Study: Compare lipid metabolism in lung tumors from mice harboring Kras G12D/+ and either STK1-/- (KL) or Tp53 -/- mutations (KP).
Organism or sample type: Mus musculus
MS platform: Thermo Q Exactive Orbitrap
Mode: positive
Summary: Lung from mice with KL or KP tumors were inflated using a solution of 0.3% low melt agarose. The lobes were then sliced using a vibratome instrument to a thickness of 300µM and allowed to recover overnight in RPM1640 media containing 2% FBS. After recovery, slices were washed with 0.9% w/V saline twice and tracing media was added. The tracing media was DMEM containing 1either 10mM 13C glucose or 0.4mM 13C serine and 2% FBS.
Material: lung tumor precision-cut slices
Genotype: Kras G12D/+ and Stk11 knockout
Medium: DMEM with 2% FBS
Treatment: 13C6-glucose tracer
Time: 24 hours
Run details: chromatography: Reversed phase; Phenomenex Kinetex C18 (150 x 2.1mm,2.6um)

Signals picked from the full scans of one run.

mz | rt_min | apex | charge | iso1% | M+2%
801.747 | 17.13 | 5.6e6 | - | - | -
907.785 | 17.13 | 1.7e6 | - | - | -
796.730 | 17.14 | 9.2e6 | - | - | -
910.735 | 17.14 | 1.8e6 | - | - | -
647.503 | 17.14 | 1.8e6 | 1 | 55 | -
889.808 | 17.14 | 1.4e6 | - | - | -
883.788 | 17.15 | 3.8e6 | 1 | 18 | -
821.733 | 17.15 | 2.5e6 | 1 | 47 | -
803.692 | 17.15 | 1.4e6 | 1 | 37 | -
876.704 | 17.16 | 5.2e6 | 1 | 61 | -
876.768 | 17.16 | 3.4e6 | - | - | -
873.696 | 17.16 | 3.0e6 | - | - | -
723.605 | 17.16 | 1.9e6 | - | - | -
995.789 | 17.16 | 2.6e6 | 1 | 42 | -
819.727 | 17.16 | 1.0e6 | - | - | -
881.781 | 17.19 | 7.1e6 | - | - | -
877.769 | 17.19 | 5.5e6 | 1 | 72 | 105
994.786 | 17.19 | 3.6e6 | - | - | -
892.677 | 17.19 | 1.3e6 | - | - | -
891.815 | 17.20 | 1.3e6 | 1 | 45 | -
882.785 | 17.22 | 3.4e6 | - | - | -
875.711 | 17.22 | 2.3e6 | - | - | -
953.738 | 17.23 | 2.7e6 | 1 | 28 | -
680.655 | 17.23 | 1.2e6 | 1 | 46 | -
875.770 | 17.24 | 4.7e6 | - | - | -
968.710 | 17.24 | 1.2e6 | - | - | -
952.735 | 17.25 | 4.5e6 | - | - | -
1024.833 | 17.25 | 2.7e6 | - | - | -
910.786 | 17.28 | 5.2e6 | 1 | 68 | -
1006.875 | 17.28 | 1.2e6 | - | - | -
1025.836 | 17.29 | 2.0e6 | - | - | -
902.720 | 17.30 | 3.3e6 | 1 | 53 | -
899.710 | 17.31 | 2.2e6 | - | - | -
799.679 | 17.31 | 1.9e6 | - | - | -
980.776 | 17.32 | 1.0e6 | - | - | -
962.853 | 17.34 | 1.1e6 | - | - | -
1004.864 | 17.35 | 3.8e6 | 1 | 71 | -
998.820 | 17.35 | 3.3e6 | 1 | 87 | -
976.823 | 17.38 | 4.8e6 | 1 | 27 | -
979.773 | 17.39 | 1.6e6 | - | - | -
998.798 | 17.39 | 1.4e6 | - | - | -
884.843 | 17.41 | 1.6e6 | 1 | 73 | 22
997.796 | 17.42 | 3.2e6 | - | - | -
888.820 | 17.45 | 2.7e6 | 1 | 43 | -
1424.391 | 17.45 | 1.6e6 | - | - | -
724.527 | 17.45 | 1.5e6 | - | - | -
889.762 | 17.46 | 3.0e6 | 1 | 58 | -
913.841 | 17.46 | 2.9e6 | - | - | -
867.780 | 17.46 | 2.7e6 | - | - | -
945.733 | 17.46 | 2.1e6 | 1 | 64 | -
906.830 | 17.46 | 2.0e6 | - | - | -
765.670 | 17.46 | 1.7e6 | - | - | -
864.829 | 17.46 | 1.2e6 | - | - | -
892.834 | 17.46 | 1.1e6 | - | - | -
929.757 | 17.47 | 8.0e6 | 1 | 68 | 25
934.822 | 17.47 | 3.9e6 | 1 | 69 | -
903.820 | 17.47 | 3.5e6 | - | - | -
1425.392 | 17.47 | 2.4e6 | 1 | 111 | 78
954.813 | 17.47 | 1.1e6 | - | - | -
929.836 | 17.48 | 1.6e6 | - | - | -
862.822 | 17.49 | 5.7e6 | 1 | 56 | -
912.838 | 17.49 | 4.0e6 | - | - | -
935.804 | 17.49 | 1.1e6 | - | - | -
907.833 | 17.49 | 1.1e6 | - | - | -
905.827 | 17.50 | 3.7e6 | - | - | -
953.756 | 17.51 | 9.7e6 | 1 | 74 | -
937.840 | 17.51 | 2.0e6 | - | - | -
904.825 | 17.51 | 1.8e6 | - | - | -
928.835 | 17.53 | 1.7e6 | - | - | -
868.783 | 17.53 | 1.6e6 | - | - | -
875.772 | 17.54 | 2.3e6 | - | - | -
955.763 | 17.57 | 2.4e6 | - | - | -
969.732 | 17.57 | 2.5e6 | 1 | 66 | -
978.811 | 17.57 | 1.2e6 | 1 | 66 | -
862.787 | 17.58 | 4.9e6 | 1 | 63 | -
936.837 | 17.58 | 2.9e6 | - | - | -
563.540 | 17.58 | 1.8e6 | 1 | 41 | -
1001.836 | 17.58 | 1.3e6 | - | - | -
944.710 | 17.58 | 1.1e6 | - | - | -
951.816 | 17.62 | 9.3e6 | - | - | -
928.735 | 17.62 | 4.6e6 | - | - | -
925.727 | 17.62 | 2.5e6 | - | - | -
885.765 | 17.62 | 1.9e6 | - | - | -
858.755 | 17.62 | 1.2e6 | - | - | -
882.755 | 17.64 | 1.5e6 | - | - | -
880.776 | 17.66 | 7.3e6 | - | - | -
1000.832 | 17.66 | 2.0e6 | - | - | -
856.776 | 17.66 | 1.8e6 | 1 | 78 | -
926.730 | 17.66 | 1.8e6 | 1 | 43 | -
851.763 | 17.66 | 1.3e6 | 1 | 61 | -
930.791 | 17.67 | 4.9e6 | 1 | 79 | 23
929.739 | 17.67 | 1.6e6 | - | - | -
849.694 | 17.67 | 1.5e6 | 1 | 61 | -
886.768 | 17.67 | 1.1e6 | - | - | -
1202.335 | 17.68 | 3.4e6 | 1 | 105 | -
905.757 | 17.68 | 2.8e6 | - | - | -
973.725 | 17.68 | 1.2e6 | 1 | 71 | -
976.735 | 17.69 | 1.8e6 | 1 | 60 | 23
853.770 | 17.69 | 1.1e6 | 1 | 60 | 80
673.589 | 17.71 | 6.1e6 | - | - | -
850.759 | 17.71 | 1.7e6 | - | - | -
900.715 | 17.71 | 1.4e6 | - | - | -
825.694 | 17.71 | 1.3e6 | 1 | 54 | -
852.704 | 17.72 | 2.6e6 | 1 | 52 | -
828.704 | 17.72 | 1.3e6 | 1 | 52 | 22
674.593 | 17.73 | 3.0e6 | 1 | 25 | -
815.701 | 17.88 | 3.1e6 | 1 | 47 | 11
706.539 | 17.92 | 8.9e6 | 1 | 41 | 10
758.570 | 17.92 | 8.3e6 | 1 | 43 | -
760.584 | 17.92 | 7.2e6 | 1 | 49 | 6
782.570 | 17.92 | 6.0e6 | 1 | 47 | 13
813.685 | 17.92 | 4.6e6 | 1 | 50 | -
737.579 | 17.92 | 3.8e6 | 1 | 33 | 9
703.575 | 17.92 | 3.7e6 | 1 | 42 | -
806.570 | 17.92 | 3.2e6 | 1 | 47 | 16
718.575 | 17.92 | 2.6e6 | 1 | 46 | -
811.669 | 17.92 | 2.2e6 | 1 | 50 | -
756.553 | 17.92 | 1.9e6 | 1 | 40 | -
786.601 | 17.92 | 1.7e6 | 1 | 46 | -
720.591 | 17.92 | 1.4e6 | 1 | 54 | 13
810.601 | 17.92 | 1.3e6 | 1 | 52 | -
763.594 | 17.92 | 1.2e6 | 1 | 37 | -
754.536 | 17.92 | 1.1e6 | 1 | 40 | -
730.539 | 17.92 | 1.1e6 | 1 | 37 | -
785.579 | 17.92 | 1.0e6 | 1 | 35 | -
709.548 | 17.92 | 1.0e6 | 1 | 34 | -
834.527 | 17.98 | 1.3e6 | - | - | -
790.560 | 18.00 | 5.7e6 | 1 | 47 | 14
836.545 | 18.00 | 4.2e6 | 1 | 51 | 24
808.514 | 18.00 | 1.1e6 | 1 | 48 | -
812.545 | 18.01 | 6.9e6 | 1 | 50 | 16
788.545 | 18.01 | 2.3e6 | 1 | 46 | -
784.514 | 18.01 | 1.9e6 | 1 | 43 | -
762.529 | 18.02 | 2.5e6 | 1 | 44 | -
